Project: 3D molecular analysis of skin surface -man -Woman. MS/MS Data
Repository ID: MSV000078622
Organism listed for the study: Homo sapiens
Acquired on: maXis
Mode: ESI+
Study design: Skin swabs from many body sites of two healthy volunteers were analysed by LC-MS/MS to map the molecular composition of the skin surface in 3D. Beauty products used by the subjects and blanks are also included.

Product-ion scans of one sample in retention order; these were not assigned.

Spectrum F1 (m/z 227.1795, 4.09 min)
[
90.9716/86
95.0471/84
113.0998/86
117.9845/100
123.0762/82
136.0798/95
169.0734/95
200.0904/88
216.1214/84
217.1200/84
]

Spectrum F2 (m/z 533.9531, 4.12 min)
[
144.0740/78
155.1060/74
199.1241/78
232.1330/80
297.1416/74
315.2016/80
370.2457/77
372.9767/100
501.3098/78
520.9946/80
]

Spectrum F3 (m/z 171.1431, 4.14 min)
[
87.9213/67
99.0439/55
100.0461/53
107.0833/54
109.0984/51
111.0419/100
112.0506/55
125.0976/63
153.0904/86
155.1307/64
]

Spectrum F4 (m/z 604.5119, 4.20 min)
[
124.0758/100
131.0552/66
168.1069/64
261.1014/73
265.1701/96
287.1427/64
320.1773/65
525.5407/66
592.8320/68
601.6263/67
]

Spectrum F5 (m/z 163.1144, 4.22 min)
[
110.9726/29
120.9726/48
131.0508/46
132.0183/50
135.0757/28
145.0954/54
145.9293/42
147.0842/32
160.9914/49
161.1066/100
]

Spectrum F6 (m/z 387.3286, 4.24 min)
[
185.0587/92
191.0587/100
199.1347/78
249.0902/76
265.1333/76
296.1477/78
311.3634/86
319.0928/88
329.2489/80
385.1754/93
]

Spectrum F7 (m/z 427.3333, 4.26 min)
[
121.0648/81
123.0586/100
225.0308/86
227.1340/91
325.2106/77
332.1619/91
387.1581/91
389.1377/75
425.2091/94
425.3145/80
]

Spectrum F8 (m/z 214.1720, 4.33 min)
[
148.9728/100
208.9453/82
]

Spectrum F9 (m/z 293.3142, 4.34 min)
[
129.0383/30
140.0402/27
142.1270/37
160.1309/100
227.1460/29
245.1025/32
251.1547/31
253.1167/30
273.2128/29
274.2267/40
]

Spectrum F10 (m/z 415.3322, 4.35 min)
[
171.0942/35
174.0091/41
181.0555/42
227.1277/100
234.9364/45
250.1527/41
327.2299/36
379.2314/40
380.1115/35
413.2544/43
]

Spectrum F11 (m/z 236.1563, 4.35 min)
[
125.1242/83
131.0076/98
143.1011/85
156.0017/87
159.1162/88
180.1196/98
180.8976/85
193.9959/88
196.1359/83
209.0573/100
]

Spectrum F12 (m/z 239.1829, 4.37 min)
[
76.0735/45
140.0046/88
155.9767/86
163.0733/100
179.1008/71
200.0817/22
224.8990/63
237.1432/76
]

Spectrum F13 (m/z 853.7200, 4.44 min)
[
185.7953/88
289.0305/88
331.2008/97
368.1307/95
581.3287/100
726.6904/100
740.0103/88
793.9665/91
842.2454/97
852.1953/97
]

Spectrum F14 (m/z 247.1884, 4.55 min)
[
137.1285/68
140.9173/53
176.9743/54
185.9718/53
219.0769/64
225.1171/93
227.0527/68
234.1471/71
245.0935/85
245.1178/100
]

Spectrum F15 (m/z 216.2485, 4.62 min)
[
94.8900/62
112.0379/76
123.0761/86
137.1285/64
146.0437/86
158.9956/84
185.1018/64
193.0074/95
199.1609/95
199.1878/100
]

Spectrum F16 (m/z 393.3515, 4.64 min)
[
105.0691/70
149.0236/78
204.1751/64
236.9565/72
293.1691/65
329.1764/72
349.0261/100
376.1918/75
391.2228/83
391.7281/90
]

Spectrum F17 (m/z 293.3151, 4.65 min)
[
99.1029/33
133.0652/38
142.1271/46
160.1297/100
177.1199/31
180.1997/33
215.0228/36
227.1786/51
273.1959/36
291.1523/46
]

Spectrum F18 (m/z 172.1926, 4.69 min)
[
90.9032/71
114.0880/55
128.1068/67
129.1037/51
132.9344/62
133.0652/52
142.1268/100
143.1058/53
147.0119/57
156.0340/46
]

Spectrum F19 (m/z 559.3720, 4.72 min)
[
102.0682/97
126.8976/82
199.1175/90
211.8744/80
299.0855/92
425.2234/90
479.2115/85
505.2684/100
529.6632/82
544.3579/90
]

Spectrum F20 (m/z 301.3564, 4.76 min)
[
102.8841/67
196.0748/83
223.0591/59
244.8221/59
244.9436/65
248.2650/78
255.2102/61
267.2369/74
268.9962/55
299.1778/100
]

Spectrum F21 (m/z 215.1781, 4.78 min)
[
103.9829/100
105.0558/64
145.0836/57
166.0164/84
194.1182/93
202.9291/25
]

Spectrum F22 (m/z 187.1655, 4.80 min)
[
127.9445/40
128.9525/100
145.9598/58
155.0615/88
164.9798/68
165.1076/76
170.9987/82
]

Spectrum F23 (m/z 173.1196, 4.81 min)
[
113.0132/63
130.0121/65
131.9294/65
131.9500/60
134.0703/54
139.9837/70
150.0140/100
154.9797/70
155.0986/72
156.9602/54
]

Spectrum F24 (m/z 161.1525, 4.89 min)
[
87.0206/75
116.1031/80
116.9816/89
123.0872/100
128.9478/67
141.9585/60
145.0763/73
146.0811/84
146.9638/87
152.0802/75
]

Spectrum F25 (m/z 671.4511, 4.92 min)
[
107.0650/69
107.0876/66
289.0816/68
307.1851/75
327.2479/69
335.1782/69
409.1630/72
481.1740/86
563.0626/71
597.3417/100
]

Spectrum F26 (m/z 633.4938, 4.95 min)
[
115.0740/54
171.1337/51
176.1203/52
227.1181/100
367.1694/53
408.2456/75
575.0566/52
617.4166/58
619.3661/54
630.3182/65
]

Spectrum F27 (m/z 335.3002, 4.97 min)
[
175.0737/74
198.0046/79
212.0658/92
221.1818/79
250.9211/81
276.9548/94
304.7628/100
319.2171/89
333.1486/94
333.2285/91
]

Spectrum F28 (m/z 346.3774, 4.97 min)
[
113.0596/81
135.0072/81
139.1584/100
227.1944/72
228.2296/94
241.2347/74
293.1147/78
303.1254/80
313.2268/85
327.1796/76
]

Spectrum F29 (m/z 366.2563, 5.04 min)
[
104.0012/88
110.0712/73
171.1002/78
196.9618/76
200.0990/96
247.7261/92
269.9664/73
306.2585/80
337.0718/76
351.2605/100
]

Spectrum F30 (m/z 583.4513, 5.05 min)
[
110.1088/76
144.0764/80
166.0908/98
425.0887/100
428.1382/68
489.0673/68
494.0435/68
526.4726/67
548.8573/67
580.3565/71
]

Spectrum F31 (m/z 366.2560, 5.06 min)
[
121.1019/69
195.0396/69
209.9991/81
241.0694/76
281.1795/79
309.2812/100
319.1993/78
329.1729/76
347.1960/79
366.2607/71
]

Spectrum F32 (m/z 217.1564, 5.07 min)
[
148.0004/84
150.9829/84
157.0149/27
160.0865/80
162.9414/88
174.9974/100
177.0088/86
178.0613/74
215.1075/25
215.1833/27
]

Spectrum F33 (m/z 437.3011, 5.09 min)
[
97.1202/75
114.8671/84
152.1832/100
165.9674/89
180.0821/88
232.1206/74
316.9882/84
354.1635/77
378.1276/91
435.2675/95
]

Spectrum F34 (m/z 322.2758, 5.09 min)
[
84.0834/19
115.0719/17
136.0100/20
140.0388/100
141.0427/20
186.1400/15
188.1242/19
263.1571/16
265.2464/16
296.2363/20
]

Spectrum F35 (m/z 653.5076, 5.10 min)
[
149.0915/82
283.0843/84
361.1588/88
437.2055/80
493.2558/95
495.2729/100
522.5846/80
523.2762/91
607.1904/96
619.3067/86
]

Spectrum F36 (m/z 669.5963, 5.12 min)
[
248.2804/74
342.3560/62
382.9991/56
439.2216/61
481.2318/58
563.1805/60
626.2012/70
667.3096/60
667.3513/100
668.0430/62
]

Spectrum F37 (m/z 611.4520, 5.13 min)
[
113.0596/93
132.1076/76
133.0905/84
225.0724/76
267.1718/88
273.0613/79
342.1280/76
522.2668/98
523.3087/79
609.3603/100
]

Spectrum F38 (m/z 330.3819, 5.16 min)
[
135.0073/35
205.0976/34
213.0871/34
256.0087/33
265.2953/31
279.2379/36
294.2812/100
303.7495/32
313.2939/43
320.7870/43
]

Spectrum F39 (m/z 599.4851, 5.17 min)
[
221.1376/57
227.1316/100
285.0499/74
301.0852/74
385.2224/63
463.9171/64
521.2944/60
553.8658/55
596.6713/75
597.3649/74
]

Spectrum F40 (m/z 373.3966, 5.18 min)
[
230.9975/29
253.2218/32
254.2455/100
255.2493/37
279.2278/28
284.1636/29
286.7859/30
313.2093/36
349.8223/36
355.2172/34
]

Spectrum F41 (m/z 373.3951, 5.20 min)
[
111.1175/46
183.0962/49
185.0533/55
213.1191/57
227.1340/49
253.2192/80
254.2454/100
275.1666/48
313.2096/46
366.9986/45
]

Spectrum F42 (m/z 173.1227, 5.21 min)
[
111.0105/100
125.0131/77
130.0053/78
130.1233/68
131.9294/60
132.0121/67
148.9825/43
149.9336/78
163.9769/43
171.0612/73
]

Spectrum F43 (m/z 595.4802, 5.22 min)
[
171.1080/100
249.7975/80
323.1435/76
336.2067/91
372.8577/85
409.2237/92
540.4711/77
549.6922/77
575.3287/77
593.3337/98
]

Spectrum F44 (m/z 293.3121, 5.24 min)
[
121.0122/28
142.1246/27
142.1696/29
159.1263/28
160.0991/33
160.1364/100
192.8865/37
213.1161/28
259.1125/29
265.0749/35
]

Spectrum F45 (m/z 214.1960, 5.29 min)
[
127.0836/67
143.9973/50
155.0561/100
162.0559/51
171.0972/82
177.1304/41
182.1170/77
183.0876/51
187.1348/65
207.1167/47
]

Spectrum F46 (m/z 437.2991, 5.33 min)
[
123.0099/84
146.9974/70
209.0457/69
213.0346/100
231.9933/66
275.9985/64
340.2056/81
371.2417/84
371.2719/81
435.2798/81
]

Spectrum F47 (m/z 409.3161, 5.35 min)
[
247.9140/56
255.8782/49
285.1103/51
295.1077/51
317.0099/53
359.2484/63
361.2387/51
371.2416/100
407.2481/64
407.3180/54
]

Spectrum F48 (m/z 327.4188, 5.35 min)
[
122.0387/62
155.0539/53
225.1351/49
267.2579/100
268.2634/82
285.2789/63
285.3052/63
291.1967/44
307.2202/46
325.1853/49
]

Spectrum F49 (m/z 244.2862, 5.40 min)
[
109.1006/37
156.9801/34
177.1095/35
183.1688/37
187.2386/32
192.1963/41
226.2091/100
227.1069/33
227.2009/55
228.1997/32
]

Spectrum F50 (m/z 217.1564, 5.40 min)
[
149.0189/66
169.9698/75
174.9843/81
177.0101/91
193.0164/100
195.0175/53
]

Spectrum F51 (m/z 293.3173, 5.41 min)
[
124.0738/32
140.1037/29
142.1246/28
156.9502/32
160.1329/100
161.1387/33
273.2193/76
275.2094/29
278.1086/38
291.1980/31
]

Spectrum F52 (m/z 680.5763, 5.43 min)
[
147.1206/34
167.0177/34
314.0479/33
319.9606/30
351.2043/29
353.2433/35
371.2071/35
419.2382/35
437.1991/100
520.8809/29
]

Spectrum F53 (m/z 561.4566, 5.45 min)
[
177.1305/79
225.1050/71
243.1373/71
266.2032/83
317.2079/77
447.2856/69
512.0222/85
544.2420/68
544.3024/68
559.3167/100
]

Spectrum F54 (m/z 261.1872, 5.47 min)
[
107.0630/63
128.9863/70
136.9213/67
153.8842/78
182.0421/79
200.9554/67
230.0851/60
243.0786/63
251.1482/100
259.1685/69
]

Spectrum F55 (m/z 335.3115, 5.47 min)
[
166.1804/69
168.8665/59
199.9835/100
243.1003/69
244.9528/72
249.0964/70
301.2128/72
318.2048/69
327.7197/58
333.1591/62
]

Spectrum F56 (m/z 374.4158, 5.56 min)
[
95.0879/16
180.0370/18
189.1001/16
199.0449/16
246.7938/18
255.2324/100
256.2364/46
267.8944/19
269.2611/16
289.1360/17
]

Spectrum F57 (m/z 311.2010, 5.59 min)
[
81.0838/84
110.8992/66
128.0095/70
133.0904/66
142.9394/100
183.9638/66
201.1245/75
214.1541/62
226.0434/65
266.7359/76
]

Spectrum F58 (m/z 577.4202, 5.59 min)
[
142.9361/16
245.1457/7
267.0414/7
291.9064/7
311.0576/7
311.1229/100
312.1298/11
374.2722/7
519.3102/8
521.3663/7
]

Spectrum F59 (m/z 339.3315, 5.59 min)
[
107.0505/26
161.1025/37
245.2014/27
273.1860/22
300.1774/32
318.1761/27
321.2428/25
337.1017/100
337.2357/29
337.2649/31
]

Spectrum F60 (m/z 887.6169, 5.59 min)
[
142.9369/100
298.7278/52
311.1233/96
313.1122/63
316.3296/55
365.2086/82
599.2747/55
601.2869/55
668.8557/71
815.0116/56
]
